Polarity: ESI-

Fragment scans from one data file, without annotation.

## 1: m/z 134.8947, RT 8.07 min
# mass/charge,RA
134.869,19
134.895,1000
134.922,7
135.042,7

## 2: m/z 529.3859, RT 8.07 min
# mass/charge,RA
61.988,1000
202.079,56

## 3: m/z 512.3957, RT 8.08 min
# mass/charge,RA
512.396,1000

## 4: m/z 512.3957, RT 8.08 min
# mass/charge,RA
466.390,1000

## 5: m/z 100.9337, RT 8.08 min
# mass/charge,RA
99.926,1000
100.926,136
100.934,224

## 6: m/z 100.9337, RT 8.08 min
# mass/charge,RA
99.926,1000
100.926,168
100.934,208

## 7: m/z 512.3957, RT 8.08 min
# mass/charge,RA
466.390,1000
512.396,176

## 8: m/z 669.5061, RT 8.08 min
# mass/charge,RA
202.079,450
669.507,1000

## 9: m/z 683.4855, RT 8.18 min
# mass/charge,RA
683.486,1000

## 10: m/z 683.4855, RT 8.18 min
# mass/charge,RA
202.079,169
683.486,1000

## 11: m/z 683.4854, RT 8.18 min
# mass/charge,RA
202.079,214
683.486,1000

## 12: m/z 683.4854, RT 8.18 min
# mass/charge,RA
202.079,253
683.486,1000

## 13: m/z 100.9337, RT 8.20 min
# mass/charge,RA
99.926,701
100.926,334
100.934,1000

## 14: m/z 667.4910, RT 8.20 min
# mass/charge,RA
202.079,384
667.492,1000

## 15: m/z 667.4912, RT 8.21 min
# mass/charge,RA
202.079,316
667.492,1000

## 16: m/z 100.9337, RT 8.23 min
# mass/charge,RA
99.926,866
100.926,457
100.934,1000

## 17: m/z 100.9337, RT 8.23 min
# mass/charge,RA
99.926,139
100.934,1000

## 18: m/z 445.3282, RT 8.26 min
# mass/charge,RA
80.002,42
89.024,32
99.926,76
100.934,504
101.934,62
112.999,33
113.926,36
115.004,133
115.921,758
116.921,87
116.929,223
120.032,62
126.965,54
132.900,38
132.923,44
134.895,688
135.895,76
136.892,210
144.923,461
145.924,49
145.963,189
146.966,92
161.914,148
172.991,32
180.981,30
186.971,200
196.976,49
202.079,1000
203.082,165
214.929,48
216.945,48
217.066,35
220.976,32
383.189,423
384.191,114
445.328,244

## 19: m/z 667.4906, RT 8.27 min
# mass/charge,RA
116.929,219
202.079,1000
384.193,182

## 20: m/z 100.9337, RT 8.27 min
# mass/charge,RA
57.993,48
100.934,1000

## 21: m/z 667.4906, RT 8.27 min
# mass/charge,RA
666.495,56
667.491,1000

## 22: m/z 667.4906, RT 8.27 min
# mass/charge,RA
202.079,517
203.082,89
383.189,100
384.190,138
439.362,40
667.490,1000

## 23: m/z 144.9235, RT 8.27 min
# mass/charge,RA
100.934,83
115.921,1000
116.920,17
116.930,22
126.965,102
132.924,17
144.924,64

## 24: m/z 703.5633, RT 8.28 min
# mass/charge,RA
202.079,1000

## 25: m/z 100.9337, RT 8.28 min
# mass/charge,RA
99.926,466
100.926,264
100.934,1000

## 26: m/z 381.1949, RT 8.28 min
# mass/charge,RA
97.931,107
98.939,30
113.926,49
114.934,224
202.079,58
381.195,1000

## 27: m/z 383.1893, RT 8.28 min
# mass/charge,RA
99.926,117
100.934,8
115.921,60
116.929,192
202.079,36
203.082,5
339.199,7
353.179,9
371.189,11
383.189,1000

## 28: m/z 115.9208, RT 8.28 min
# mass/charge,RA
99.926,225
115.921,1000

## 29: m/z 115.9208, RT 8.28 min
# mass/charge,RA
99.926,251
115.921,1000

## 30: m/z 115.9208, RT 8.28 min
# mass/charge,RA
99.926,264
115.921,1000
